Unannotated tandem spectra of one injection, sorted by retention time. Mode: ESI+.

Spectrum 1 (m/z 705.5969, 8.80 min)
- very strong (over 60%): 363.2842 / 365.3012
- medium (5 to 25%): 184.0731 / 364.2880 / 366.3047
- weak (up to 5%): 185.0732 / 367.3039

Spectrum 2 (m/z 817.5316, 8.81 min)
- very strong (over 60%): 169.0265 / 184.0736
- medium (5 to 25%): 113.0006 / 133.0847 / 221.2238 / 409.2725 / 411.2849 / 479.2428
- weak (up to 5%): 83.0800 / 95.0866 / 147.1043 / 161.1193 / 297.2877 / 453.2438

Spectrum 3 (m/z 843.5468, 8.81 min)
- very strong (over 60%): 169.0262
- strong (25 to 60%): 113.0014 / 187.0379 / 431.2542
- medium (5 to 25%): 101.0589 / 123.1157 / 184.0701 / 184.8900 / 191.1261 / 221.2282 / 409.2720 / 410.2674 / 432.2561 / 453.2388

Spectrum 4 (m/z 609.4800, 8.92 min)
- very strong (over 60%): 327.2244
- medium (5 to 25%): 184.0710 / 283.2603 / 328.2267
- weak (up to 5%): 123.0450 / 181.0830 / 185.0780 / 237.1744 / 251.1612 / 269.0241 / 277.1119 / 290.0674 / 549.3572 / 606.4763

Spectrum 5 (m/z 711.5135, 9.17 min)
- very strong (over 60%): 711.5124
- medium (5 to 25%): 117.0839 / 133.0859 / 146.1161 / 175.0343 / 177.1163 / 278.2074 / 279.1589 / 303.1674 / 315.0045 / 380.9817 / 463.2209 / 530.3051 / 640.3434

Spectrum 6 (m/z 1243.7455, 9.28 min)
- very strong (over 60%): 366.1328
- strong (25 to 60%): 204.0879
- medium (5 to 25%): 184.0676 / 186.0771 / 314.9976 / 367.1432 / 375.1047 / 515.7622 / 661.4825

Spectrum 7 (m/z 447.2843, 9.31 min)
- very strong (over 60%): 165.0908
- strong (25 to 60%): 164.0832 / 188.0423 / 447.2818
- medium (5 to 25%): 109.1003 / 119.0823 / 137.0949 / 166.0920 / 175.0327 / 184.8911 / 368.3510 / 428.3765 / 429.3737 / 445.3518

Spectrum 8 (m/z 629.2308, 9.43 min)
- very strong (over 60%): 331.0998
- strong (25 to 60%): 343.1045
- medium (5 to 25%): 319.2149 / 332.1079 / 333.1170 / 345.1088 / 629.2344
- weak (up to 5%): 231.0665 / 270.2525 / 285.0079 / 295.1495 / 325.2189 / 449.3464 / 627.4521

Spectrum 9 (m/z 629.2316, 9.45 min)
- very strong (over 60%): 331.0990
- strong (25 to 60%): 343.1002
- medium (5 to 25%): 332.1049 / 333.1126 / 344.0966 / 345.1198
- weak (up to 5%): 153.1273 / 223.0564 / 255.1153 / 279.1617 / 317.1173 / 329.2045 / 379.1058 / 627.4398

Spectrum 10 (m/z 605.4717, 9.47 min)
- very strong (over 60%): 605.4730
- strong (25 to 60%): 307.2220 / 321.2387
- medium (5 to 25%): 308.2247 / 322.2400
- weak (up to 5%): 134.9980 / 200.9550 / 207.0996 / 269.0100 / 309.1228 / 321.2059 / 447.2227 / 479.2486 / 603.4208

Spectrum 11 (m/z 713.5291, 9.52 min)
- very strong (over 60%): 713.5321
- medium (5 to 25%): 97.0696 / 133.0844 / 135.0033 / 140.0754 / 147.1036 / 155.0102 / 167.1143 / 173.0712 / 177.1143 / 184.0705 / 221.1351 / 235.1183 / 575.5169

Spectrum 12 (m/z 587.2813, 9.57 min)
- very strong (over 60%): 301.1531
- medium (5 to 25%): 135.0036 / 181.0920 / 299.1386 / 300.1323 / 302.1590
- weak (up to 5%): 123.0357 / 157.1003 / 159.1034 / 182.0847 / 208.1050 / 271.1404 / 289.1479 / 301.1989

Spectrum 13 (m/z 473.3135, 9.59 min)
- very strong (over 60%): 249.0665 / 305.1298 / 361.1911
- strong (25 to 60%): 362.1977
- medium (5 to 25%): 97.0695 / 145.1028 / 147.1119 / 251.0687 / 265.1113 / 291.1082 / 306.1320 / 341.3052 / 417.2518 / 418.2519

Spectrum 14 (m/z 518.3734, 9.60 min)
- very strong (over 60%): 361.1917
- strong (25 to 60%): 305.1288 / 417.2536
- medium (5 to 25%): 135.0025 / 249.0678 / 362.1931 / 473.3198 / 474.3118
- weak (up to 5%): 99.0456 / 137.0530 / 306.1304 / 361.1270 / 419.2583 / 457.2552

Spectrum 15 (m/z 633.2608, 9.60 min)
- very strong (over 60%): 333.1175
- strong (25 to 60%): 345.1165
- medium (5 to 25%): 333.0779 / 334.1266 / 346.1196 / 479.2526
- weak (up to 5%): 123.0445 / 135.0050 / 159.1220 / 226.9494 / 307.1530 / 331.0750 / 479.2264 / 633.2661

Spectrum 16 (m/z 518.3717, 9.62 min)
- very strong (over 60%): 361.1928
- strong (25 to 60%): 305.1294 / 417.2504
- medium (5 to 25%): 135.0027 / 249.0663 / 306.1400 / 362.1959 / 418.2523 / 473.3133 / 474.3131
- weak (up to 5%): 121.1006 / 173.0975 / 363.1949 / 418.2870

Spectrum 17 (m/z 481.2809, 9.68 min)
- very strong (over 60%): 481.2789
- medium (5 to 25%): 97.0638 / 124.9400 / 155.9563 / 156.9665 / 175.0344 / 181.9653 / 196.9907 / 209.0767 / 251.1259 / 348.1796 / 447.2286 / 448.2096 / 479.2476

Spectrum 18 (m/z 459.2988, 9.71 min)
- very strong (over 60%): 235.0514 / 291.1144
- strong (25 to 60%): 347.1742
- medium (5 to 25%): 141.0135 / 147.1159 / 236.0529 / 292.1216 / 348.1764
- weak (up to 5%): 134.9801 / 147.0779 / 159.0196 / 159.1048 / 191.0096 / 307.1211

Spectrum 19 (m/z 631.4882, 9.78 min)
- very strong (over 60%): 333.2370
- strong (25 to 60%): 321.2389
- medium (5 to 25%): 135.0025 / 322.2307 / 333.1936 / 334.2427 / 356.0604 / 631.4891
- weak (up to 5%): 163.1100 / 167.0550 / 175.0372 / 321.1936 / 333.1218 / 629.5027

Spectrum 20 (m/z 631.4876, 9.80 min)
- very strong (over 60%): 321.2361 / 333.2356
- strong (25 to 60%): 334.2415
- medium (5 to 25%): 107.0911 / 135.0043 / 135.1149 / 146.0510 / 223.1579 / 290.2531 / 322.2408 / 335.2496 / 355.0622 / 359.0225 / 493.2595

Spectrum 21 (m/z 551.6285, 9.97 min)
- very strong (over 60%): 551.6302
- strong (25 to 60%): 135.0001
- medium (5 to 25%): 91.0571 / 138.0995 / 150.9806 / 175.0426 / 193.0771 / 220.0985 / 221.1374 / 227.1969 / 265.0995 / 321.1687 / 448.2267 / 481.2504

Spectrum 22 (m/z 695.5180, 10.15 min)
- very strong (over 60%): 123.0150 / 133.0517 / 174.9846 / 177.0465 / 297.0582 / 308.2906 / 321.1543 / 357.1878 / 397.1736 / 406.1296 / 479.1403 / 693.3217
- strong (25 to 60%): 244.9300 / 365.0567

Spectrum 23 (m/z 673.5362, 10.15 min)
- very strong (over 60%): 357.1871
- strong (25 to 60%): 358.1913
- medium (5 to 25%): 147.0800 / 181.0370 / 193.0721 / 195.0908 / 215.1233 / 221.0978 / 263.1686 / 264.1759 / 281.1769 / 321.1790 / 339.1857 / 479.1322

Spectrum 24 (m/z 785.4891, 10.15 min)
- very strong (over 60%): 184.0290 / 717.3223
- medium (5 to 25%): 86.0780 / 133.0543 / 146.9483 / 177.0644 / 185.0343 / 191.0802 / 249.0864 / 281.0675 / 288.9337 / 598.3417 / 718.3402 / 719.3245

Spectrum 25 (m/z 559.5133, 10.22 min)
- very strong (over 60%): 559.5150
- weak (up to 5%): 101.0686 / 109.0684 / 135.0013 / 153.0927 / 158.9672 / 161.1387 / 176.0443 / 179.1143 / 184.8891 / 216.9259 / 293.1039 / 326.1806 / 525.2700

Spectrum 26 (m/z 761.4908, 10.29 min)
- very strong (over 60%): 184.0732
- medium (5 to 25%): 185.0772 / 693.4978 / 694.5160 / 715.4846 / 716.4924
- weak (up to 5%): 87.0437 / 89.0608 / 133.0820 / 135.0015 / 158.9617 / 226.9563 / 435.2451 / 717.5013

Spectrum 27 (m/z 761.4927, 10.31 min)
- very strong (over 60%): 184.0737
- strong (25 to 60%): 693.4992
- medium (5 to 25%): 185.0757 / 694.5042 / 715.4919 / 716.4993
- weak (up to 5%): 103.0729 / 177.1105 / 193.0854 / 226.9437 / 423.2385 / 625.4055 / 625.4330 / 695.5058

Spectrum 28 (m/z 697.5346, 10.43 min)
- very strong (over 60%): 697.5328
- medium (5 to 25%): 323.2571
- weak (up to 5%): 135.0034 / 295.1418 / 315.0096 / 321.2358 / 324.2479 / 358.2702 / 381.1873 / 397.2655 / 398.2799 / 479.2460 / 694.4990 / 695.5234

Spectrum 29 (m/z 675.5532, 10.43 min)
- very strong (over 60%): 357.2764
- medium (5 to 25%): 121.1020 / 215.1785 / 216.1796 / 221.1486 / 261.1860 / 270.9691 / 283.2611 / 311.2725 / 321.2512 / 339.2655 / 340.2747 / 358.2787 / 673.5397

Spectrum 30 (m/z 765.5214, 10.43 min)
- very strong (over 60%): 719.5208
- strong (25 to 60%): 720.5181
- medium (5 to 25%): 184.0736 / 717.4903 / 721.5223
- weak (up to 5%): 177.1106 / 226.9496 / 270.9725 / 302.0040 / 335.1812 / 623.4938 / 697.5564 / 719.4254 / 719.6644

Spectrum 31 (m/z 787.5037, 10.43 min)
- very strong (over 60%): 719.5146
- strong (25 to 60%): 720.5205
- medium (5 to 25%): 115.0746 / 135.0003 / 145.1217 / 184.0755 / 193.0828 / 237.0284 / 253.0904 / 283.1655 / 295.1505 / 325.1568 / 721.5012 / 722.5339

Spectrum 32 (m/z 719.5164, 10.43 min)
- very strong (over 60%): 719.5159
- medium (5 to 25%): 135.0010 / 175.1295 / 177.1289 / 180.0728 / 184.0760 / 221.0808 / 264.2659 / 346.2395 / 419.2504
- weak (up to 5%): 249.1095 / 305.2184 / 408.2702 / 454.2458

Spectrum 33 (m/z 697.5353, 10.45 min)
- very strong (over 60%): 697.5337
- medium (5 to 25%): 323.2531
- weak (up to 5%): 153.0521 / 177.1045 / 197.0892 / 205.0850 / 311.2907 / 324.2555 / 351.1903 / 358.2816 / 359.2791 / 397.2654 / 694.4995 / 695.5137

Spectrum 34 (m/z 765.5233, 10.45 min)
- very strong (over 60%): 719.5161 / 720.5233
- medium (5 to 25%): 133.0891 / 179.1077 / 184.0816 / 209.0896 / 226.9459 / 237.1075 / 351.1776 / 698.5480 / 715.4901 / 717.4651 / 719.3713 / 721.5140

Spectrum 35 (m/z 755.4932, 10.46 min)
- very strong (over 60%): 184.0717
- medium (5 to 25%): 147.1000 / 197.0894 / 288.9963 / 337.2040 / 381.1874 / 719.4290 / 719.5184 / 720.5153 / 721.5306
- weak (up to 5%): 289.1373 / 297.1184 / 365.2017 / 538.2993

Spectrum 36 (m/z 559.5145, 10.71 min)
- very strong (over 60%): 559.5188
- medium (5 to 25%): 101.0577 / 134.9996 / 147.0065 / 151.0654 / 173.0150 / 179.0614 / 197.0795 / 226.9514 / 230.2043 / 293.1217 / 314.1930 / 356.9897 / 497.3546

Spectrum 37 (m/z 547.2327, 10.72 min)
- very strong (over 60%): 135.0022 / 447.2151 / 479.2487
- strong (25 to 60%): 90.9749 / 137.1342 / 156.9596 / 161.0172 / 209.0751 / 245.1436 / 289.1334 / 301.1022 / 344.0968 / 480.2559 / 491.2761

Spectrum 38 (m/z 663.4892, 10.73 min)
- very strong (over 60%): 663.4816
- strong (25 to 60%): 576.4499
- medium (5 to 25%): 210.0791 / 213.0996 / 226.9490 / 237.1068 / 277.1737 / 311.2921 / 403.2581 / 421.2598 / 435.2884 / 479.2464 / 577.4489 / 645.4700

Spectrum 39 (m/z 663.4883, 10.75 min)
- very strong (over 60%): 663.4867
- medium (5 to 25%): 123.0390 / 128.0356 / 226.9473 / 239.0926 / 269.1649 / 311.2892 / 334.2225 / 403.2598 / 421.2650 / 422.2656 / 551.3240 / 576.4561 / 645.4592

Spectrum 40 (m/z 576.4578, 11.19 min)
- very strong (over 60%): 576.4577
- medium (5 to 25%): 134.9991 / 164.9211 / 334.2303
- weak (up to 5%): 134.0376 / 197.0527 / 256.1239 / 283.1382 / 333.1772 / 335.2297 / 348.2521 / 382.1167 / 437.1879 / 441.2827

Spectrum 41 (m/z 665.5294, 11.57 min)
- very strong (over 60%): 665.5306
- medium (5 to 25%): 115.0360 / 193.0856 / 283.2585 / 311.2870 / 311.3063 / 325.1663 / 325.2342 / 327.1219 / 353.2611 / 363.2903 / 365.2084 / 377.2590 / 663.4667

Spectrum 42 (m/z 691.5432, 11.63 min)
- very strong (over 60%): 691.5504
- medium (5 to 25%): 90.9773 / 103.0749 / 155.0696 / 195.0655 / 226.9480 / 237.0978 / 250.1689 / 349.1738 / 351.1837 / 367.1741 / 378.9611 / 387.2319 / 479.2588

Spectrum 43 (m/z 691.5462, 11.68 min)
- very strong (over 60%): 691.5491
- medium (5 to 25%): 353.2646
- weak (up to 5%): 123.0364 / 158.9631 / 204.1167 / 237.1022 / 293.1287 / 295.0448 / 343.1849 / 354.2809 / 361.2637 / 379.2823 / 383.1709 / 519.2587

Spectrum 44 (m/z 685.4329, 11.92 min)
- very strong (over 60%): 685.4320
- medium (5 to 25%): 132.9890 / 152.0431 / 153.0573 / 179.0670 / 321.1445 / 479.2547
- weak (up to 5%): 139.0708 / 170.9621 / 197.0841 / 215.0203 / 261.1087 / 327.1390 / 478.2225

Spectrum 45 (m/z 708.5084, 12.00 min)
- very strong (over 60%): 551.3263 / 607.3901 / 663.4496
- strong (25 to 60%): 495.2662 / 552.3315 / 608.3911 / 664.4512
- medium (5 to 25%): 439.2049 / 496.2684 / 553.3431 / 609.3938 / 665.4621
- weak (up to 5%): 497.2868 / 640.4952

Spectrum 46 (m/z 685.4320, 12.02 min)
- very strong (over 60%): 685.4364
- weak (up to 5%): 496.2696

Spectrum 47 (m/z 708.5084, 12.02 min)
- very strong (over 60%): 495.2645 / 551.3278 / 607.3903 / 663.4515
- strong (25 to 60%): 552.3313 / 608.3920 / 664.4583
- medium (5 to 25%): 439.2004 / 496.2650 / 553.3341 / 609.3975 / 665.4553
- weak (up to 5%): 175.0300 / 497.2766

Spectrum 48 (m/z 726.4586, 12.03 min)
- very strong (over 60%): 685.4360
- strong (25 to 60%): 686.4381
- medium (5 to 25%): 687.4421

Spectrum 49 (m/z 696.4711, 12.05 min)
- very strong (over 60%): 560.5037
- strong (25 to 60%): 561.5002
- medium (5 to 25%): 129.0915 / 135.1208 / 163.0795 / 165.0987 / 193.0775 / 223.0982 / 225.0692 / 269.1339 / 335.1697 / 560.4277 / 562.5023 / 693.5816

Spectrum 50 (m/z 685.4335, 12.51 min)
- very strong (over 60%): 685.4359
- medium (5 to 25%): 132.9858 / 209.0790 / 237.1131 / 265.1144 / 283.1516 / 381.1979 / 441.1950 / 471.2552 / 479.2478 / 481.1526 / 511.2075 / 616.5068 / 617.4969

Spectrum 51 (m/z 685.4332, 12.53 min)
- very strong (over 60%): 685.4321
- medium (5 to 25%): 138.0606 / 164.0897 / 193.1120 / 254.1207 / 289.1057 / 311.1873 / 325.1641 / 381.1848 / 427.2511 / 447.2333 / 479.2400 / 615.4847 / 615.5321

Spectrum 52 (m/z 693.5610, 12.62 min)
- very strong (over 60%): 693.5613
- medium (5 to 25%): 353.2655
- weak (up to 5%): 123.0468 / 125.0216 / 196.1103 / 226.9444 / 237.1061 / 295.1477 / 305.1320 / 323.1527 / 351.2543 / 354.2691 / 395.2535 / 549.2715

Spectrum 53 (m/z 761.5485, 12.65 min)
- very strong (over 60%): 693.5666
- strong (25 to 60%): 694.5704
- medium (5 to 25%): 179.0654 / 184.0738 / 695.5696
- weak (up to 5%): 180.1086 / 203.0695 / 209.1185 / 226.9483 / 250.1167 / 353.2793 / 430.3859 / 489.4862 / 694.5099

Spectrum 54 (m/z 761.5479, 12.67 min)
- very strong (over 60%): 693.5633
- strong (25 to 60%): 694.5670
- medium (5 to 25%): 184.0719 / 695.5773
- weak (up to 5%): 116.0841 / 132.9862 / 174.9982 / 175.0371 / 209.0729 / 213.0696 / 237.1172 / 237.1399 / 381.1717 / 694.4940

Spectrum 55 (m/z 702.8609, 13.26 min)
- very strong (over 60%): 226.9495
- medium (5 to 25%): 158.9650 / 362.9247 / 430.9141
- weak (up to 5%): 294.9323

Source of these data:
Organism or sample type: Mus musculus
Mass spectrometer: maXis 4G
Treatment: vehicle
Extract: methanol-water (7:3)
Material: caecum
Study: Bile acids gavage experiment
Keywords: bile acids, mice
